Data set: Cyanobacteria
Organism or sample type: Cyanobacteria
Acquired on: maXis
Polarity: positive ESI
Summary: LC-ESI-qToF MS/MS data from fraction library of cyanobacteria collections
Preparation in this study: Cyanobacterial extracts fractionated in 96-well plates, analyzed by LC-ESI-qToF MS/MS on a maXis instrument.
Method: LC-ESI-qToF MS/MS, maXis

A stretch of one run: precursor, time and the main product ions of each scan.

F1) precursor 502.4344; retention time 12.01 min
strong (>30%): 437.2331 500.5229 226.9519 438.2381 294.9416 320.8625
medium (5-30%): 184.8879 158.9647 415.2613 245.0697 380.1262 193.0499 298.9264 500.2867 457.2764 430.9100 458.9950 362.9143 486.3589 238.1530 301.8375 366.9304

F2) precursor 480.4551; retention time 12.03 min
strong (>30%): 441.2964 256.2657 477.3210 284.2955 166.0914 478.5175 228.2303 116.1077 347.2380 186.1910 368.3961 89.0808 133.0805 243.9466 397.2364 79.0212 226.2154 294.9350 477.1634 478.1432 345.3937 478.2741

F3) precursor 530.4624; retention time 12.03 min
strong (>30%): 226.9528 528.5450 528.5016
medium (5-30%): 177.1176 342.3012 528.6549 403.1964 510.5327 158.9627 287.1535 482.5287 226.7995 243.9466 321.3322 224.2054 277.1188 527.5299 279.0902 294.9419 329.2068 373.1479 461.0421

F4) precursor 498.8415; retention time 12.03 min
strong (>30%): 226.9524 158.9648
medium (5-30%): 495.5721 294.9384 455.3101 496.5868 362.9292 421.1997 333.1624 212.7983 437.2377 227.9541 225.7936 496.5462 497.2831 159.9702 369.2408 495.3939 429.2431 268.3048 282.3178 292.9594

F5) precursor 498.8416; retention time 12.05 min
strong (>30%): 226.9513
medium (5-30%): 362.9286 158.9650 495.5691 227.9562
weak (<5%): 496.3288 496.4939 455.3137 497.2445 294.9403 496.5500 228.9634 430.9102

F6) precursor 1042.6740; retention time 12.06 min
strong (>30%): 226.9518
medium (5-30%): 362.9256 430.9160 294.9426 906.8276 770.8410 158.9661 498.9018 265.9653 702.9020 567.8931 838.8577 566.8870 974.7964 209.0462 226.9847 208.9627 741.8705 532.1736 349.2091 921.6695 675.2521

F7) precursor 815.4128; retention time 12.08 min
strong (>30%): 226.8824 150.0846 702.6556 158.9154 634.6869 151.0875
medium (5-30%): 505.7822 237.9304 163.0591 681.7637 157.0379 213.9657 152.1100 163.0287 474.8053 162.0038 745.3025 294.8480 350.8318 430.7796 515.7285 134.9604

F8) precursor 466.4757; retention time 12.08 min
strong (>30%): 265.8862 463.1521 464.1440 463.0388 226.8789 464.3897 97.0632 264.8560 243.1924 315.1407 445.7308 419.1914 228.1684 242.1804 244.2206 155.0246 239.1905 276.8494 383.0593 383.1141 447.1519 463.1025

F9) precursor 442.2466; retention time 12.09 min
strong (>30%): 440.1331 439.3750 151.1055 154.0130 261.0504 128.0403 214.9886 385.1693 439.2224 440.4825 215.0236 376.9734 440.3238 226.9013 371.9562 439.0262 377.8781 384.1118 260.0964 272.9761 440.1935

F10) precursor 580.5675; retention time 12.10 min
strong (>30%): 255.1461 282.1522 579.0141 578.2870 492.2646 578.0364 254.1367 430.6589 226.8231 362.7123
medium (5-30%): 375.8512 520.2691 448.6668 493.2681 378.6868 511.8446 190.9614 173.0543 372.7411 150.0468 361.1026 158.8709

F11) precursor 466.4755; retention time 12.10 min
strong (>30%): 463.0172 463.5118 158.8722 129.9153 464.2462 464.0133 464.0550 464.9642
medium (5-30%): 243.1046 265.8106 294.7687 257.1208 327.1625 314.9770 330.7845 445.0499 229.1047 256.9995 282.1487 159.8757 216.9360 242.1432

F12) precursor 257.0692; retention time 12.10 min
strong (>30%): 188.9910 255.0576

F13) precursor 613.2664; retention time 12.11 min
strong (>30%): 108.0204 611.3058 447.6517 242.7914 283.1057 611.0082 136.0313 358.9357 255.0831 480.9974 611.1658 158.8741 610.9747 406.7956 492.2664 610.0989 576.5527 592.4827 253.7280 284.8453 609.8351 285.8468

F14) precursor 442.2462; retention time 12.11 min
strong (>30%): 438.9980 275.7885 271.0087 335.0753 439.1306 306.7478 134.9267 226.8278 296.9452 419.9783 295.0147 306.9534 315.0088 211.8700 382.9974 370.9533 439.2349 440.0358 398.9977 439.9911

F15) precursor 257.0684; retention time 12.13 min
strong (>30%): 214.0157 190.7897 156.9586 129.9132 213.0186 227.9981 171.0139 239.0076 223.9844 243.9214

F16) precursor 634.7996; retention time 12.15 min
strong (>30%): 226.8852 430.7905 362.8213 158.9173
medium (5-30%): 633.2292 498.7591 294.8538 633.2939 569.1498 431.7954 391.7424 259.0514 230.8902 265.0929 213.1313 232.0315 469.7826 156.9382 177.0635 216.0374 497.1158 463.0016

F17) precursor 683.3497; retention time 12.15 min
strong (>30%): 226.8845 613.1701
medium (5-30%): 681.1354 664.2778 680.2943 287.1509 211.0622 320.7717 313.0038 335.0833 557.1870 158.9159 681.2040 341.9293 614.1713 650.7234 207.1518 224.0479 614.8083 243.0498 546.7160 645.2934

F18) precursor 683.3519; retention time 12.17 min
strong (>30%): 226.9514 663.4544 613.3356 614.3441 681.3133 551.3321 379.9204 616.2894 681.4125 681.7632 225.0550 287.1461 171.0597 175.0626 467.2731 305.0021 136.1093 214.1178 655.3564 620.1341 665.4734 680.9061

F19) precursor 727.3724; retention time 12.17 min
strong (>30%): 685.4332 686.4358 265.9557
medium (5-30%): 687.4343 725.4387 158.9629 723.4997 226.9487 384.8706 248.2199 709.4124 722.9345 336.1645 285.0087 198.9534 418.2612 537.9049 320.8785 486.9773 294.9412 631.4600 658.3607

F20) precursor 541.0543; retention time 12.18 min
strong (>30%): 265.9609 537.6171
medium (5-30%): 406.9485 299.3116 539.3079 538.5886 359.1378 539.2625 537.3143 226.9480 301.0632 405.1119 493.5471 197.9705 505.1005 507.3035 201.0587 502.5022 284.3271 283.0366 328.9642 492.5796

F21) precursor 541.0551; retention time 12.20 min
strong (>30%): 539.3222 537.6174 265.9597 539.2684 226.9555 494.5617 538.6005 507.3184 270.9715 471.2751 499.8780
medium (5-30%): 301.0681 507.8071 299.0623 458.9507 405.1251 245.9463 283.0534 427.8618 473.1174 522.1296 255.0425

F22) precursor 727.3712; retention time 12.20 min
strong (>30%): 685.4336 226.9505 686.4438
medium (5-30%): 592.8199 145.0036 657.3666 687.4449 723.4567 106.9586 723.5125 724.4340 384.1068 200.9622 540.4619 122.0970 441.3507 665.5873 305.1768 126.1078 242.9251 691.5117 148.9993

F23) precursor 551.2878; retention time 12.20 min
strong (>30%): 508.5461 549.5840 548.5712 509.5502 481.2577 425.2203 549.2975 197.9727
medium (5-30%): 482.2608 481.3211 548.4816 549.3409 173.0860 498.8152 518.2875 548.3511 549.3825 301.2090 171.0654 394.4056 434.8816 188.0614

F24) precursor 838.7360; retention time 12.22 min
strong (>30%): 226.9521 362.9249 702.8649 430.9133
medium (5-30%): 294.9370 770.8568 771.8786 498.8976 566.8877 772.4896 265.9681 702.9298 773.4801 634.8990 771.4791 760.8345 703.8807 228.9596 158.9657 288.0548 357.2067 753.4255

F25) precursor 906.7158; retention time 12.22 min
strong (>30%): 226.9526
medium (5-30%): 634.8805 362.9258 770.8531 430.9102 702.8664 903.5667 158.9644 498.9007 566.8867 838.8315 904.5651 265.9610 499.9359 253.0726 521.2684 490.9481 589.3839
weak (<5%): 202.9969 362.0260 636.9225 283.2597

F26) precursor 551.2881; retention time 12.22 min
strong (>30%): 481.2548 508.5448 155.0699 482.2672 548.5848 464.5210 549.3421 549.5728
medium (5-30%): 177.0595 248.2049 295.1745 492.5444 366.1385 362.9239 548.5189 504.2436 226.9535 387.1982 129.9947 548.3046 548.4644 323.1472

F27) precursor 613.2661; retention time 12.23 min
strong (>30%): 226.9508 610.6586 577.4053 611.5095 270.9768 332.3088 611.2375 430.9686 284.2742 356.0739 355.1784 106.9483 275.0952 353.2196 459.1748 568.4357 338.9706 223.1282 447.9055 609.6627 610.3812 492.5465

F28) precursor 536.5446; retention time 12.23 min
strong (>30%): 534.5857 265.9614 533.5774 281.0445 199.1028 226.9521 489.8067 362.9454 166.0735 285.2985 533.3135 254.3008
medium (5-30%): 455.1877 389.3001 352.1432 390.2116 472.9486 299.0542 503.1029 267.9790 401.9386 496.5421

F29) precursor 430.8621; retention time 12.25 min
strong (>30%): 226.8836
medium (5-30%): 429.1911 158.9176 311.1967 429.0461
weak (<5%): 362.8156 361.1333 365.0459 428.1289 429.2320

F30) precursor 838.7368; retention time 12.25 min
strong (>30%): 226.8829
medium (5-30%): 702.6539 566.7214 430.7852 158.9151 227.8869 362.8224 772.2626 420.0888 770.6472 567.7161 294.8426 498.7580 703.6589 771.2744 634.6832 133.0449 772.6165 703.8156 704.6628 835.3108 265.8814

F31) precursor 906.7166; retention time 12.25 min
strong (>30%): 226.8830 903.2834 904.2925 634.6855
medium (5-30%): 566.7199 702.6436 430.7819 158.9188 227.8836 770.6161 265.8874 498.7435 245.0271 292.8861 362.8148 771.6306 270.9092 539.1243 270.8863 466.9697 244.0718 256.9901

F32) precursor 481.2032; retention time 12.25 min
strong (>30%): 441.1633 229.1644
medium (5-30%): 469.7731 479.2657 162.1237 249.0302 478.0049 275.0879 420.8848 433.1979 449.1269 212.1714 247.1310 479.1611 474.6505 129.9440 208.9836 307.0827 315.0526 344.9160

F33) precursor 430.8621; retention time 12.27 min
strong (>30%): 226.8158 158.8683
medium (5-30%): 429.0578 228.8204 211.9716 362.7060 315.7565 90.9219 428.9242 129.9073 341.9848 429.0016 316.9455 159.8739 311.0928
weak (<5%): 116.9999 399.9998 428.0170 427.9739 294.7616

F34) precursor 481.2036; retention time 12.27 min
strong (>30%): 441.0330 442.0327 478.9538 343.6830 413.0039 446.4873 339.9496 394.8992 226.8109 291.0598 212.8821 348.9813 141.0670 243.7873 463.1872 228.1180 443.0467 391.0656 479.5051 280.9461 414.0154 478.2495

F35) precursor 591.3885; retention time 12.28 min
strong (>30%): 524.9680 553.1216 554.1317 588.9991 226.8136 589.0381 282.1412 589.1221 249.7661 589.0707 172.9749 131.0117 455.0506 199.9860 294.7541 247.0568 226.1242 448.0146 524.5115 158.8643 315.9970 369.0186

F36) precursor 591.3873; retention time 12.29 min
strong (>30%): 553.2883 525.1342 226.8866 589.1964 554.2875 155.0311
medium (5-30%): 509.1184 194.0640 283.2343 506.4129 589.2651 247.1321 279.1136 281.8191 240.1995 252.7968 436.0807 481.1253 390.7362 445.1610 525.2184 545.1033

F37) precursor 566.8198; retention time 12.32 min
strong (>30%): 226.9515 362.9248 294.9397 158.9644
medium (5-30%): 430.9156 363.9316 564.6205 362.9803 431.9117 520.5928 563.8700 144.0368 363.0106 528.5034 483.1821 122.0950 478.5823 424.1370 226.7962 547.3255 297.9878 295.9336

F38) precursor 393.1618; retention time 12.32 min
strong (>30%): 226.9500 391.1946 119.0857 300.1595 213.9289 323.0071 374.9796 355.1629 158.9687 390.2595 299.9389 287.3286 216.0941 271.0760 334.3066 304.9400 350.0916

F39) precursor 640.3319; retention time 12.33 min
strong (>30%): 520.5786 569.3150 122.1016 158.9671 335.1729 637.3664 305.1068 430.8964 264.9282 197.9752 485.2973 576.3337 595.0930 165.0132 207.0601 227.9276 363.1661 129.9877 209.1587 235.0521 432.9160 528.8604

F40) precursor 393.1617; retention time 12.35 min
strong (>30%): 226.9515 391.2693 126.0786 187.0582 327.0399 352.1427 212.0671 325.0815 391.1963 390.1757 391.1433 257.0739 391.2378 158.9654 329.1668 327.2127

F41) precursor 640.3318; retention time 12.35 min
strong (>30%): 569.3116 430.9174 283.2605 226.9497 638.4840 158.9623 165.0260 508.9372 282.3142 638.8137 376.2178 197.1277 359.2100 186.1230 333.9538 432.9000 507.8019 129.9869 147.0669 364.9432 575.3644 197.9809

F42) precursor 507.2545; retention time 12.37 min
strong (>30%): 437.2411 505.5354 256.2623 504.5199 504.8402 505.3209 301.2119 496.8235 504.3458 459.2289 438.2456 351.1781 304.9695 357.1541 441.2959 244.0006 452.2265 210.1181 270.3075 426.1953 436.9735 469.3304

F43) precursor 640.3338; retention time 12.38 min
strong (>30%): 122.1023 311.2925 569.3248 130.9955 570.3280 615.3306 362.9321 171.0635 251.2376 549.2766 156.0783 239.0459 265.9966 401.9514 612.6825 638.2070 228.9546 302.1747 487.1344 638.4480 638.4008 638.6952

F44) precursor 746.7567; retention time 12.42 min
strong (>30%): 683.4377 226.9532 430.9118 440.9480 150.0330 270.9784 703.9312 744.8385 200.9540 227.1526 246.9797 743.7831 270.3028 315.2034 175.0389 312.9462 713.4675 393.7959 744.9199 258.1083 138.1414 494.5335

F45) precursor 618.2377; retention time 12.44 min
strong (>30%): 315.0576 333.0664 521.2213 577.2880 335.0661 579.2842 578.2888 317.0536
medium (5-30%): 523.2249 226.9525 522.2263 580.2885 316.0612 524.2263 614.3365 334.0667 318.0482 191.1423 481.2571 562.2598 482.2762 287.1258

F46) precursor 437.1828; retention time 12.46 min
strong (>30%): 371.1632 434.2774 244.1325 226.9518 299.0670 369.1519 435.2905 435.1833 235.1280 349.1769 434.2165 304.9812 406.2141 371.3154 269.9855 357.1604

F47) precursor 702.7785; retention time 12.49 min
strong (>30%): 430.9150 226.9514 158.9632 362.9260 566.8871
medium (5-30%): 498.9014 294.9408 431.9185 634.8826 433.0565 469.0000 469.9228 504.9354 565.8467 698.3355 683.7136 241.1721 305.0753 439.2117 270.9807 228.9657 298.0357

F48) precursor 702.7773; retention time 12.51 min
strong (>30%): 430.9132 226.9507 498.9000 362.9270 566.8902
medium (5-30%): 158.9637 265.9627 700.4859 699.4026 294.9403 699.4890 431.9177 227.9549
weak (<5%): 291.8849 402.9558 698.9929 364.0575 499.9034 529.4091 345.6889 615.0500 432.9141
